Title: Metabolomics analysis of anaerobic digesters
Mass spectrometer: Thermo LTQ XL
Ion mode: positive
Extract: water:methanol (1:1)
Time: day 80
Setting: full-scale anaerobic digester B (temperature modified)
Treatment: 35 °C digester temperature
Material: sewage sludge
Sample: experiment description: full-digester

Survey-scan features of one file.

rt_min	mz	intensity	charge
0.64	415.211	3.1e5	1
0.64	59.060	2.6e5	-
0.64	336.311	9.3e4	1
0.64	466.409	7.9e4	1
0.64	524.451	5.7e4	1
0.64	538.467	3.7e4	1
0.64	473.264	2.1e4	-
0.64	249.206	1.7e4	-
0.64	111.066	1.6e4	-
0.64	502.280	1.0e4	-
0.64	228.962	9.6e3	-
0.64	413.323	9.3e3	-
0.64	449.380	8.5e3	-
0.64	522.436	8.1e3	-
0.65	432.238	3.4e5	1
0.65	357.311	3.0e5	1
0.65	394.352	5.7e4	-
0.65	377.326	4.6e4	1
0.65	425.136	4.6e4	-
0.65	596.508	3.6e4	1
0.65	228.232	2.8e4	-
0.65	308.279	2.0e4	-
0.65	235.154	2.0e4	-
0.65	293.105	1.9e4	-
0.65	453.167	1.7e4	-
0.65	276.180	1.7e4	-
0.65	281.101	1.6e4	-
0.65	291.252	1.6e4	-
0.65	233.174	1.4e4	-
0.65	291.216	1.2e4	-
0.65	264.180	1.2e4	-
0.65	259.180	9.5e3	-
0.65	105.069	9.0e3	-
0.67	216.159	6.5e4	1
0.67	445.233	4.8e4	1
0.67	582.492	3.0e4	1
0.67	81.988	2.4e4	-
0.67	570.545	2.4e4	-
0.67	654.552	2.3e4	-
0.67	474.247	1.9e4	-
0.67	366.285	1.8e4	-
0.67	712.594	1.7e4	-
0.67	640.535	1.5e4	1
0.67	269.193	1.5e4	-
0.67	369.169	1.3e4	-
0.67	368.264	1.2e4	-
0.67	334.222	1.1e4	-
0.67	122.096	8.4e3	-
0.67	308.242	8.1e3	-
0.68	380.337	9.1e4	1
0.68	363.310	4.8e4	1
0.68	584.560	1.7e4	1
0.68	335.279	1.5e4	-
0.68	351.249	1.2e4	-
0.68	409.290	1.2e4	-
0.68	698.578	1.1e4	-
0.68	278.117	1.1e4	-
0.68	283.209	1.0e4	-
0.68	268.227	9.4e3	-
0.68	366.321	8.1e3	-
0.70	88.075	2.0e5	-
0.70	452.394	4.2e4	1
0.70	352.305	2.5e4	-
0.70	424.326	2.2e4	1
0.70	322.222	1.2e4	-
0.70	302.268	1.1e4	-
0.70	245.988	9.4e3	-
0.70	281.193	9.0e3	-
0.72	510.435	4.9e4	1
0.72	228.195	3.4e4	-
0.72	482.368	3.3e4	-
0.72	237.102	2.7e4	-
0.72	276.195	1.8e4	-
0.72	253.162	1.2e4	-
0.72	221.174	1.0e4	-
0.72	149.022	1.0e4	-
0.72	297.224	9.8e3	-
0.72	214.180	8.6e3	-
0.73	272.258	1.8e5	1
0.73	207.159	8.1e4	-
0.73	438.378	7.2e4	1
0.73	244.227	5.3e4	-
0.73	243.170	4.2e4	-
0.73	568.477	3.9e4	1
0.73	159.043	2.9e4	-
0.73	224.185	1.8e4	-
0.73	626.519	1.8e4	1
0.73	287.125	1.5e4	-
0.73	287.058	1.5e4	-
0.73	279.216	1.4e4	-
0.73	133.027	1.3e4	-
0.73	349.294	9.7e3	-
0.73	397.294	9.5e3	-
0.73	380.264	8.9e3	-
0.75	424.362	2.0e5	1
0.75	231.159	5.6e4	-
0.75	714.536	5.5e4	1
0.75	656.494	5.1e4	1
0.75	249.169	5.0e4	-
0.75	772.578	3.9e4	-
0.75	191.127	3.4e4	-
0.75	115.075	3.1e4	-
0.75	295.120	2.0e4	-
0.75	266.196	1.8e4	-
0.75	208.154	1.7e4	-
0.75	142.016	1.7e4	-
0.75	271.151	1.5e4	-
0.75	407.336	1.3e4	-
0.75	410.347	1.2e4	-
0.76	324.238	8.5e4	1
0.76	286.237	6.7e4	-
0.76	612.503	4.7e4	-
0.76	490.352	2.3e4	-
0.76	289.200	2.0e4	-
0.76	202.043	1.9e4	-
0.76	329.193	1.4e4	-
0.76	227.164	1.3e4	-
0.76	345.167	1.1e4	-
0.76	483.372	9.8e3	-
0.78	288.253	3.5e5	1
0.78	382.279	9.1e4	1
0.78	540.409	8.5e4	2
0.78	511.388	7.5e4	-
0.78	502.372	7.3e4	1
0.78	569.430	6.5e4	2
0.78	440.321	5.4e4	1
0.78	498.362	5.4e4	1
0.78	554.462	4.2e4	-
0.78	396.331	3.1e4	-
0.78	670.546	1.4e4	-
0.79	144.982	1.3e5	-
0.79	482.404	8.1e4	-
0.79	273.167	7.7e4	-
0.79	598.451	7.2e4	-
0.79	146.980	5.6e4	-
0.79	496.419	4.7e4	1
0.81	309.227	3.0e5	-
0.81	549.415	2.3e5	2
0.81	500.378	2.3e5	-
0.81	607.457	2.2e5	2
0.81	442.337	2.1e5	-
0.81	578.436	1.8e5	-
0.81	558.420	1.7e5	-
0.81	665.500	1.7e5	-
0.81	384.295	1.6e5	-
0.81	616.462	1.4e5	-
0.81	512.415	1.4e5	-
0.81	367.269	1.2e5	-
0.81	468.389	1.1e5	1
0.81	526.430	9.2e4	-
0.81	674.505	8.9e4	-
0.81	287.116	8.8e4	-
0.81	570.457	7.4e4	-
0.81	540.446	5.0e4	-
0.81	584.472	4.8e4	-
0.81	598.487	4.5e4	-
0.81	546.399	4.3e4	-
0.81	389.251	3.8e4	-
0.81	642.515	3.6e4	-
0.81	331.208	2.6e4	-
0.81	526.394	1.9e4	-
0.81	542.389	1.7e4	-
0.82	556.441	9.3e4	-
0.82	732.547	8.0e4	-
0.82	284.222	7.1e4	-
0.82	400.290	6.9e4	-
0.82	324.069	6.5e4	-
0.82	672.489	6.2e4	-
0.82	295.211	5.0e4	-
0.82	688.521	4.9e4	-
0.82	516.374	4.7e4	-
0.82	114.091	3.5e4	-
0.82	244.190	3.0e4	-
0.82	66.149	2.7e4	-
0.82	507.367	2.5e4	-
0.82	702.514	2.3e4	-
0.82	520.375	2.3e4	-
0.82	308.095	2.3e4	-
0.82	378.321	2.2e4	-
0.82	105.042	1.6e4	-
0.83	164.110	3.0e5	-
0.83	556.404	1.2e5	2
0.83	515.243	9.0e4	-
0.83	614.447	8.7e4	2
0.83	585.425	7.6e4	-
0.83	527.384	7.6e4	2
0.83	256.263	5.9e4	-
0.83	643.468	4.6e4	-
0.83	536.388	3.4e4	-
0.83	289.162	3.2e4	-
0.83	730.531	3.0e4	-
0.83	514.376	2.6e4	-
0.83	701.510	2.5e4	-
0.83	268.097	1.9e4	-
0.85	258.242	4.0e5	1
0.85	60.044	3.3e5	-
0.85	300.289	2.3e5	-
0.85	286.273	1.3e5	-
0.85	316.284	6.7e4	-
0.85	328.321	3.1e4	-
0.85	580.416	2.8e4	-
0.85	274.273	2.5e4	-
0.85	181.028	1.6e4	-
0.85	140.001	1.4e4	-
0.86	406.202	1.6e5	1
0.86	326.377	4.1e4	-
0.86	246.206	2.1e4	-
0.88	316.211	4.2e4	-
0.88	270.315	4.0e4	-
0.88	118.086	2.0e4	-
0.88	358.367	2.0e4	-
0.88	630.441	1.2e4	-
0.88	332.330	1.2e4	-
0.89	242.284	1.9e5	1
0.89	304.299	1.4e5	1
0.89	123.091	9.4e4	-
0.91	101.071	3.8e4	-
0.94	330.336	2.2e4	-
0.94	124.086	1.7e4	-
0.94	286.310	1.2e4	-
0.95	227.175	2.3e4	-
0.95	334.295	1.3e4	-
0.97	424.362	1.2e4	-
0.97	404.206	1.2e4	-
1.00	130.158	2.1e4	-
1.00	302.305	1.7e4	-
1.00	324.237	1.2e4	-
1.00	81.987	8.7e3	-
1.01	74.096	5.1e4	-
1.01	114.091	1.6e4	-
1.01	391.284	9.3e3	-
1.03	287.116	2.8e4	-
1.03	549.414	8.7e3	-
1.04	88.075	1.1e5	-
1.04	719.058	3.9e4	-
1.06	195.122	8.4e4	-
1.07	279.158	1.3e4	-
1.09	207.159	1.4e4	-
1.09	512.414	1.2e4	-
1.09	122.096	1.2e4	-
1.09	607.455	1.1e4	-
1.11	709.072	9.4e4	-
1.11	712.066	1.3e4	-
1.11	387.179	1.0e4	-
1.11	194.070	9.3e3	-
1.11	716.059	8.1e3	-
1.11	408.367	8.1e3	-
1.12	273.167	1.1e4	-
1.12	165.113	1.1e4	-
1.12	141.066	8.9e3	-
1.15	459.350	1.4e4	-
1.15	636.477	9.2e3	-
1.15	127.050	9.0e3	-
1.18	164.110	1.8e5	-
1.20	267.180	8.5e3	-
1.21	502.372	4.1e4	-
1.21	306.263	2.0e4	-
1.21	438.378	1.7e4	-
1.23	287.029	9.1e3	-
1.24	196.125	2.1e4	-
1.24	526.429	1.2e4	-
1.24	195.125	1.0e4	-
1.26	713.066	2.1e5	-
1.26	60.044	1.9e5	-
1.26	715.063	1.7e5	-
1.26	717.060	9.0e4	1
1.26	338.050	7.9e4	-
1.26	217.104	5.0e4	-
1.26	482.404	1.8e4	-
1.26	372.222	9.9e3	-
1.27	64.015	2.1e5	-
1.27	177.043	1.8e5	-
1.27	285.046	5.8e4	-
1.27	181.037	3.9e4	-
1.27	287.116	1.9e4	-
1.29	340.047	5.9e4	-
1.29	168.122	4.6e4	-
1.29	336.053	4.0e4	-
1.29	287.043	3.7e4	-
1.29	707.075	2.2e4	-
1.29	232.043	2.1e4	-
1.29	173.078	1.1e4	-
1.29	328.321	9.2e3	-
1.30	711.069	1.8e5	-
1.30	342.044	2.8e4	-
1.30	133.085	1.4e4	-
1.30	285.031	1.2e4	-
1.30	342.248	1.0e4	-
1.30	397.294	8.1e3	-
1.32	151.096	1.1e5	-
1.32	89.059	2.3e4	-
1.32	256.263	1.1e4	-
1.32	105.090	1.0e4	-
1.35	179.040	1.4e5	-
1.35	458.346	3.8e4	-
1.36	60.044	2.2e5	-
1.36	83.060	7.0e4	-
1.36	380.337	1.0e4	-
1.36	141.066	9.8e3	-
1.36	391.284	9.0e3	-
1.36	600.466	8.3e3	-
1.36	316.284	8.2e3	-
1.38	122.096	1.2e4	-
1.39	79.989	2.4e5	-
1.41	195.122	3.9e5	-
1.42	142.016	1.6e4	-
1.42	716.060	1.2e4	-
1.42	496.419	9.8e3	-
1.44	175.096	7.7e4	-
1.44	74.096	5.3e4	-
1.44	89.059	2.6e4	-
1.44	133.085	2.3e4	-
1.44	124.087	8.2e3	-
1.48	212.149	5.3e4	-
1.48	159.043	2.4e4	-
1.48	721.055	1.6e4	-
1.48	215.088	1.2e4	-
1.48	71.037	8.2e3	-
1.50	210.133	4.2e4	-
1.50	287.115	1.3e4	-
1.50	165.113	1.2e4	-
1.51	59.060	3.6e5	-
1.51	60.044	2.7e5	-
1.59	59.060	3.4e5	-
1.59	285.032	9.0e3	-
1.60	60.044	2.4e5	-
1.60	114.091	1.5e4	-
1.60	105.042	8.4e3	-
1.62	79.989	2.9e5	-
1.62	81.987	1.2e4	-
1.62	257.179	1.0e4	-
1.65	83.060	2.2e4	-
1.65	328.232	9.9e3	-
1.65	415.324	8.9e3	-
1.67	114.091	1.2e4	-
1.67	95.060	9.7e3	-
1.68	81.987	1.5e4	-
1.71	287.115	1.5e4	-
1.71	452.394	1.1e4	-
1.71	105.042	9.9e3	-
1.71	122.096	9.6e3	-
1.71	276.280	8.3e3	-
1.73	79.989	3.4e5	-
1.73	88.063	1.2e4	-
1.73	95.024	8.1e3	-
1.76	60.044	2.7e5	-
1.77	168.122	1.1e4	-
1.77	733.996	1.0e4	-
1.77	89.059	9.8e3	-
1.79	256.175	9.4e4	-
1.79	165.113	1.2e4	-
1.80	64.015	3.2e5	-
1.80	60.044	3.0e5	-
1.82	79.989	3.5e5	-
1.82	266.124	1.5e4	-
1.82	230.047	9.8e3	-
1.82	274.266	8.2e3	-
1.83	59.060	3.4e5	1
1.83	81.044	9.5e3	-
1.83	168.068	8.4e3	-
1.85	239.148	1.8e5	-
1.85	590.424	1.1e4	-
1.88	88.063	1.5e4	-
1.88	105.042	9.5e3	-
1.91	79.989	3.6e5	-
1.91	164.110	1.9e5	-
1.91	274.267	1.5e4	-
1.91	287.115	1.5e4	-
1.92	59.060	3.7e5	-
1.92	60.044	3.0e5	-
1.92	123.091	6.2e4	-
1.92	200.901	8.6e3	-
1.94	242.284	6.1e4	-
1.94	81.987	2.0e4	-
1.95	114.091	1.5e4	-
1.95	270.315	9.4e3	-
1.97	731.999	8.6e3	-
2.00	227.175	2.2e4	-
2.00	240.152	1.8e4	-
2.00	243.287	1.2e4	-
2.01	81.987	1.2e4	-
2.03	79.989	3.7e5	-
2.03	60.044	2.9e5	-
2.03	304.299	4.4e4	1
2.03	122.096	1.1e4	-
2.03	71.037	8.3e3	-
2.07	59.060	3.1e5	-
2.07	276.280	1.6e4	-
2.10	60.044	2.4e5	-
2.10	88.063	1.6e4	-
2.12	164.110	1.8e5	-
2.12	254.159	5.0e4	1
2.14	219.122	3.1e4	-
2.15	272.170	1.1e4	-
2.17	230.046	1.5e4	-
2.17	274.286	1.0e4	-
2.17	344.041	9.5e3	-
2.17	285.032	8.9e3	-
2.17	415.323	8.7e3	-
2.17	196.067	8.5e3	-
